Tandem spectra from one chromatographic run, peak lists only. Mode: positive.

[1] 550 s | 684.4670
(684.466 100%), (682.956 1%), (682.615 2%), (682.458 2%), (682.414 1%), (681.959 4%), (681.610 9%), (681.529 1%), (681.458 11%), (680.957 13%), (680.610 2%), (680.454 1%), (679.473 1%), (662.463 2%), (661.967 4%), (661.462 4%), (563.396 1%), (447.299 1%), (389.257 1%), (380.338 1%), (367.143 1%), (366.145 3%), (365.141 1%), (339.116 1%), (338.112 1%), (337.111 2%), (200.122 1%), (87.046 1%)

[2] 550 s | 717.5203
(715.544 69%), (714.544 29%), (684.969 33%), (684.465 32%), (680.458 33%), (679.473 51%), (621.430 69%), (563.387 46%), (554.386 23%), (525.362 27%), (506.346 22%), (505.344 78%), (496.337 27%), (467.315 31%), (447.300 99%), (438.295 33%), (429.291 26%), (409.275 31%), (389.257 100%), (371.247 25%), (331.216 38%), (313.201 31%), (233.180 42%), (186.127 30%), (175.135 70%), (157.105 41%), (117.093 88%), (99.081 28%)

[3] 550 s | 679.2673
(677.470 7%), (677.406 3%), (676.935 1%), (676.541 2%), (676.453 4%), (676.189 2%), (675.957 2%), (661.969 2%), (661.463 2%), (538.530 3%), (380.335 1%), (367.148 4%), (366.144 22%), (365.142 100%), (365.057 1%), (339.118 1%), (338.112 10%), (337.110 45%), (337.062 2%), (87.045 2%)

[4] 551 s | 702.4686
(702.467 88%), (700.565 2%), (700.494 39%), (700.356 2%), (699.992 58%), (699.490 100%), (698.980 11%), (698.480 2%), (661.458 2%), (577.275 2%), (401.234 2%), (366.140 2%), (365.142 27%), (349.191 2%), (337.111 2%), (295.008 2%), (261.116 2%), (233.177 2%), (226.953 4%), (197.123 2%), (184.075 3%), (175.138 3%), (166.096 2%), (117.091 4%), (108.088 2%), (99.081 2%), (87.045 2%)

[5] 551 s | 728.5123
(728.512 100%), (726.849 2%), (726.514 4%), (726.181 8%), (725.985 1%), (725.846 11%), (725.512 10%), (724.984 2%), (563.388 1%), (505.342 1%), (447.300 1%), (389.257 1%), (175.135 1%), (117.092 1%)

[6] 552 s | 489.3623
(489.363 31%), (487.855 4%), (487.427 4%), (487.369 100%), (486.365 4%), (251.128 3%), (240.921 4%), (235.129 7%), (234.122 10%), (233.118 82%)

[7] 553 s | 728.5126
(728.513 100%), (726.850 1%), (726.515 4%), (726.181 7%), (725.847 10%), (725.512 8%), (724.982 1%), (621.432 1%), (563.384 1%), (505.343 1%), (447.302 1%), (389.258 1%), (337.111 1%), (175.136 1%), (117.092 1%)

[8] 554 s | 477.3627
(477.364 100%), (475.817 5%), (475.415 5%), (475.324 5%), (463.420 6%), (462.419 31%), (337.109 4%)

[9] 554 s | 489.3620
(489.366 26%), (487.845 3%), (487.369 100%), (487.316 8%), (447.336 4%), (418.260 4%), (417.261 11%), (362.205 4%), (361.198 10%), (305.139 4%), (240.921 13%), (235.132 7%), (234.120 9%), (233.118 82%), (233.082 3%), (222.914 4%), (216.926 4%), (165.095 6%), (153.134 3%)

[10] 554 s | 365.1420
(365.143 100%), (363.380 6%), (243.102 6%), (226.955 4%), (158.967 16%), (105.035 3%), (90.978 11%)

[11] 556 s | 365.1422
(365.142 100%), (363.378 3%), (243.104 4%), (226.959 3%), (163.076 4%), (158.966 8%), (105.036 3%), (90.977 13%)

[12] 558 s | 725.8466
(725.847 100%), (723.490 2%), (723.407 19%), (722.495 1%), (679.476 2%), (668.346 2%), (667.342 4%), (622.339 1%), (621.425 2%), (621.337 3%), (593.343 3%), (563.383 2%), (525.862 1%), (525.361 1%), (505.340 3%), (496.337 2%), (467.817 2%), (467.322 2%), (447.300 3%), (438.297 2%), (409.276 2%), (389.259 3%), (337.111 1%), (186.126 2%), (175.137 1%), (117.092 2%)

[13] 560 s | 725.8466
(725.846 100%), (723.508 1%), (723.405 20%), (679.471 1%), (668.340 2%), (667.342 5%), (622.341 1%), (621.428 1%), (621.336 2%), (611.277 2%), (593.341 2%), (563.389 2%), (554.883 1%), (525.361 2%), (505.340 1%), (496.840 1%), (496.338 2%), (467.817 1%), (467.315 2%), (447.304 2%), (438.795 1%), (438.297 2%), (409.275 2%), (389.258 2%), (380.254 1%), (351.230 1%), (175.133 1%), (117.093 1%)

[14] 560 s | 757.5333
(757.534 100%), (755.525 2%), (754.515 3%), (754.002 1%), (728.509 1%), (679.473 1%), (563.389 1%), (505.344 1%), (447.301 1%), (445.241 1%), (389.259 1%), (186.125 1%), (175.135 1%), (117.093 1%)

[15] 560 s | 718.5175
(716.553 17%), (715.494 65%), (714.994 100%), (714.499 34%), (679.474 17%), (667.348 13%), (621.426 12%), (563.381 20%), (554.380 19%), (525.359 24%), (505.342 22%), (496.840 16%), (496.338 33%), (467.821 17%), (467.318 29%), (448.308 12%), (447.302 47%), (438.799 19%), (438.296 41%), (409.775 16%), (409.275 35%), (389.258 26%), (380.256 16%), (351.228 12%), (313.203 12%), (233.178 15%), (186.126 13%), (117.093 23%)

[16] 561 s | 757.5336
(757.534 100%), (755.567 1%), (755.528 1%), (754.519 1%), (754.001 1%), (679.473 1%), (621.431 1%), (563.386 1%), (505.343 1%), (447.298 1%), (389.257 1%), (117.092 1%)

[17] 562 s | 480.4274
(480.430 72%), (478.425 6%), (477.426 6%), (477.346 6%), (464.418 7%), (463.421 40%), (462.419 100%), (462.353 5%), (217.088 3%)

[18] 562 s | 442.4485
(442.448 100%), (440.520 7%), (440.422 35%), (439.515 27%), (439.422 88%), (389.182 3%), (333.106 3%), (315.099 3%), (233.080 3%), (179.070 4%), (163.149 3%), (149.134 4%), (123.119 4%), (95.083 4%)

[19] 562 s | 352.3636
(352.364 100%), (350.210 38%), (333.211 58%), (222.909 32%)

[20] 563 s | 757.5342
(757.534 100%), (679.475 1%), (563.384 1%), (505.343 1%), (447.300 1%), (389.257 1%), (117.092 1%)

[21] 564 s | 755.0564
(753.503 83%), (752.533 43%), (751.838 20%), (751.534 38%), (738.522 26%), (737.512 41%), (680.476 29%), (679.469 64%), (621.429 63%), (563.384 77%), (506.347 22%), (505.343 88%), (448.305 22%), (447.301 100%), (389.258 80%), (331.217 37%), (313.205 26%), (244.169 22%), (233.179 34%), (215.148 26%), (186.127 65%), (175.136 52%), (157.123 26%), (157.105 40%), (117.093 80%)

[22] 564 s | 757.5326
(757.534 100%), (621.430 1%), (563.386 1%), (505.342 1%), (447.299 1%), (389.256 1%), (117.092 1%)

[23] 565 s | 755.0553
(753.554 24%), (753.500 55%), (752.506 27%), (751.530 42%), (738.512 21%), (737.513 44%), (680.474 20%), (679.475 49%), (622.432 30%), (621.428 66%), (563.386 74%), (506.344 26%), (505.343 91%), (448.306 25%), (447.299 100%), (390.261 19%), (389.258 91%), (371.244 23%), (331.215 28%), (313.203 25%), (233.178 34%), (186.128 33%), (175.135 50%), (157.124 25%), (157.105 42%), (117.092 74%), (99.081 22%)

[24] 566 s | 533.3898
(533.391 100%), (531.395 21%), (530.886 1%), (530.412 1%), (513.356 1%), (513.016 1%), (337.111 1%), (331.231 1%), (90.977 1%)

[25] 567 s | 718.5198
(716.549 37%), (716.487 32%), (715.531 58%), (714.990 40%), (679.473 31%), (621.432 31%), (563.385 41%), (554.384 54%), (525.362 51%), (505.346 44%), (496.839 47%), (496.339 84%), (467.824 45%), (467.317 100%), (447.301 65%), (438.797 31%), (438.296 77%), (409.777 47%), (409.275 90%), (389.257 60%), (380.252 50%), (371.249 36%), (351.235 38%), (263.260 61%), (262.258 49%), (186.128 30%), (175.136 31%), (117.093 51%)

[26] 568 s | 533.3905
(533.391 100%), (531.394 48%), (530.464 1%), (513.024 3%), (512.691 3%), (337.110 1%), (275.130 3%), (261.118 1%), (226.956 1%), (191.068 1%), (156.142 1%)

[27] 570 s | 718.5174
(716.803 38%), (716.736 30%), (716.559 35%), (716.477 50%), (716.226 43%), (715.547 28%), (715.482 28%), (679.476 32%), (621.426 28%), (554.887 32%), (554.385 44%), (525.868 33%), (525.363 61%), (505.343 36%), (496.340 72%), (467.819 39%), (467.318 100%), (447.300 45%), (438.795 46%), (438.296 83%), (409.776 38%), (409.274 94%), (389.257 30%), (380.751 31%), (380.255 61%), (351.232 29%), (263.262 30%), (262.258 36%)

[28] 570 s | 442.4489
(442.449 100%), (440.518 15%), (440.424 38%), (439.515 38%), (439.419 56%), (389.177 9%), (333.113 4%), (315.103 6%), (287.104 3%), (259.039 4%), (233.083 3%), (149.134 3%), (109.104 3%), (72.082 6%)

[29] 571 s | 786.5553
(786.555 100%), (784.553 1%), (784.221 1%), (783.883 1%), (783.610 2%), (783.562 1%), (758.531 1%), (758.034 2%), (757.532 4%), (756.523 1%), (737.518 1%), (717.517 1%), (679.478 1%), (621.428 1%), (563.379 1%), (505.346 1%), (447.303 1%), (445.238 1%), (389.256 1%), (337.119 1%), (175.136 1%), (117.093 1%)

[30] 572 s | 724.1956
(722.499 16%), (722.142 9%), (721.993 13%), (721.501 43%), (720.995 100%), (720.495 62%), (679.468 16%), (621.426 8%), (583.403 8%), (563.385 13%), (554.885 8%), (554.382 10%), (525.865 8%), (525.353 12%), (505.345 10%), (496.842 11%), (496.337 14%), (467.817 8%), (467.322 19%), (447.297 12%), (438.801 8%), (438.297 21%), (409.776 9%), (409.272 12%), (389.261 16%), (380.251 12%), (371.247 8%)

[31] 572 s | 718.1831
(716.471 52%), (716.226 69%), (715.981 39%), (715.540 44%), (715.488 38%), (679.470 40%), (583.407 50%), (554.380 57%), (525.861 29%), (525.363 62%), (496.843 53%), (496.337 89%), (467.820 61%), (467.317 100%), (447.300 53%), (438.798 52%), (438.295 100%), (409.777 47%), (409.272 81%), (389.259 50%), (380.251 44%), (351.231 43%), (342.224 31%), (313.204 33%), (262.257 78%), (186.127 42%), (175.138 36%), (117.092 42%)

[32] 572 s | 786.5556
(786.555 100%), (784.600 1%), (783.608 1%), (758.033 1%), (757.534 1%), (679.476 1%), (621.427 1%), (563.384 1%), (505.341 1%), (447.301 1%), (186.125 1%), (175.136 1%), (117.093 1%)

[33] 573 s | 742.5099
(742.508 100%), (740.851 1%), (740.579 1%), (740.529 1%), (740.185 1%), (739.581 2%), (739.527 1%), (738.524 1%), (737.514 1%), (726.183 1%), (725.843 2%), (725.513 2%), (720.512 1%), (720.008 2%), (719.509 2%), (717.834 1%), (621.422 1%), (563.377 1%), (447.301 1%), (389.262 1%), (200.124 1%), (87.046 1%)

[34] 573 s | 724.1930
(722.482 26%), (721.999 27%), (721.500 58%), (720.997 100%), (720.490 67%), (679.474 26%), (621.432 20%), (583.403 15%), (563.384 16%), (554.381 19%), (525.356 23%), (505.346 19%), (496.842 13%), (496.337 26%), (487.328 14%), (467.816 14%), (467.318 45%), (447.297 22%), (438.798 20%), (438.296 25%), (409.776 22%), (409.274 27%), (389.258 28%), (380.251 27%), (371.247 16%), (117.092 19%)

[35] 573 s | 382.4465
(382.447 100%), (214.256 3%), (177.051 3%)

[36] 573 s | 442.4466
(442.450 100%), (440.517 8%), (440.425 28%), (440.353 4%), (439.513 42%), (439.421 67%), (390.176 4%), (389.171 7%), (372.380 3%), (315.102 8%), (261.116 5%), (259.035 7%), (179.070 6%), (163.151 5%), (135.119 4%)

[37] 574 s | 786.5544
(786.555 100%), (679.472 1%), (621.428 1%), (563.384 1%), (505.340 1%), (447.301 1%), (389.257 1%), (175.135 1%), (117.093 1%)

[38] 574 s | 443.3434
(443.342 100%), (441.424 2%), (441.332 6%), (440.515 3%), (440.425 10%), (389.175 6%), (343.176 3%), (333.111 5%), (315.101 3%), (259.036 3%), (179.071 4%), (163.150 2%), (72.083 2%)

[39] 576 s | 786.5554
(786.556 100%), (679.471 1%), (621.430 1%), (563.385 1%), (505.342 1%), (447.301 1%), (389.258 1%), (117.092 1%)

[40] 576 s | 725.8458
(725.846 100%), (723.511 1%), (679.470 1%), (621.430 1%), (563.385 1%), (554.881 1%), (554.382 1%), (525.867 1%), (525.363 1%), (505.344 1%), (496.341 1%), (467.822 1%), (467.316 2%), (447.303 1%), (438.796 1%), (438.296 1%), (409.777 1%), (409.276 1%), (389.257 1%), (380.756 1%), (380.250 1%), (371.246 1%), (313.203 1%), (186.129 1%)

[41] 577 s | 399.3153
(399.315 100%), (397.305 4%), (261.115 4%)

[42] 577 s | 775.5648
(773.029 17%), (772.537 35%), (772.031 32%), (738.523 19%), (737.517 52%), (680.477 22%), (679.471 53%), (622.435 24%), (621.429 68%), (564.391 31%), (563.386 78%), (506.348 35%), (505.344 99%), (448.306 26%), (447.299 100%), (390.263 28%), (389.257 90%), (371.247 17%), (331.213 34%), (313.202 29%), (233.178 36%), (186.128 35%), (175.136 53%), (157.124 34%), (157.107 36%), (117.092 74%), (115.077 23%), (99.082 24%)

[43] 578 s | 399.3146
(399.314 100%), (397.303 3%), (261.113 4%), (129.988 2%)

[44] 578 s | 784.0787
(782.540 22%), (781.530 31%), (781.195 26%), (780.866 38%), (738.514 22%), (737.519 51%), (680.475 20%), (679.472 60%), (622.432 26%), (621.431 65%), (564.391 24%), (563.388 75%), (506.343 18%), (505.344 93%), (503.330 17%), (448.306 22%), (447.301 100%), (390.260 17%), (389.258 72%), (331.215 26%), (313.206 22%), (233.177 31%), (215.149 20%), (186.128 42%), (175.136 46%), (157.106 32%), (117.093 47%), (99.081 19%)

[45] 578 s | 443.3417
(443.343 100%), (441.433 3%), (441.371 3%), (441.329 5%), (440.520 6%), (440.427 9%), (389.176 5%), (333.113 3%), (315.103 6%), (259.040 4%), (179.071 3%), (163.151 2%), (109.101 3%), (72.083 2%)

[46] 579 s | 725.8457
(725.846 100%), (723.491 1%), (722.500 1%), (679.473 1%), (621.433 1%), (583.407 1%), (563.387 1%), (554.383 1%), (525.859 1%), (525.361 1%), (505.344 1%), (496.848 1%), (496.337 2%), (467.818 1%), (467.315 1%), (447.304 1%), (438.793 1%), (438.296 2%), (409.771 1%), (409.276 2%), (389.256 1%), (380.757 1%), (380.253 1%), (175.135 1%), (157.105 1%)

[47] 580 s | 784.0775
(782.548 29%), (781.531 38%), (781.196 31%), (780.859 34%), (738.525 21%), (737.516 48%), (725.842 21%), (680.474 26%), (679.473 61%), (622.437 25%), (621.433 77%), (564.391 19%), (563.386 70%), (506.346 27%), (505.343 80%), (448.303 19%), (447.299 100%), (389.257 66%), (331.216 28%), (313.203 19%), (233.179 37%), (215.151 25%), (186.127 44%), (175.135 42%), (157.125 25%), (157.106 39%), (117.092 70%)

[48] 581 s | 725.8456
(725.846 100%), (723.499 1%), (722.492 1%), (680.476 1%), (679.472 1%), (621.434 1%), (563.387 1%), (554.884 1%), (554.384 1%), (525.856 1%), (525.363 1%), (505.342 1%), (496.842 1%), (496.338 2%), (467.817 1%), (467.318 1%), (447.301 2%), (438.795 1%), (438.295 2%), (409.777 1%), (409.273 1%), (389.257 1%), (380.250 1%), (351.232 1%), (342.227 1%), (175.136 1%), (117.093 1%)

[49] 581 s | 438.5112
(438.511 100%), (436.402 41%), (436.287 3%), (242.290 2%)

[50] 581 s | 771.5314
(771.530 100%), (769.940 2%), (769.590 2%), (769.563 2%), (769.443 2%), (769.201 1%), (768.875 1%), (749.028 1%), (748.525 2%), (737.509 2%), (726.176 3%), (725.849 2%), (725.506 3%), (680.473 2%), (679.473 3%), (621.429 4%), (563.388 4%), (505.339 4%), (447.299 4%), (389.258 4%), (331.216 1%), (233.180 2%), (226.955 5%), (186.126 1%), (175.136 4%), (157.108 1%), (117.092 4%), (115.076 2%)

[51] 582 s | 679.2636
(677.475 9%), (677.381 1%), (677.144 3%), (676.812 2%), (676.562 1%), (676.470 3%), (367.147 2%), (366.145 20%), (365.142 100%), (365.029 1%), (357.286 2%), (339.114 1%), (338.113 9%), (337.110 47%), (337.037 2%), (226.956 2%)

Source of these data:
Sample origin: Homo sapiens
Instrument: impact
Preparation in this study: C18 reversed-phase UHPLC on a Bruker Maxis Impact, positive polarity LC-MS/MS. Solvent blanks, standard mixes and swab blanks run alongside samples.
Method: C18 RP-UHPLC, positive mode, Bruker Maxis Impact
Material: Stool
Study: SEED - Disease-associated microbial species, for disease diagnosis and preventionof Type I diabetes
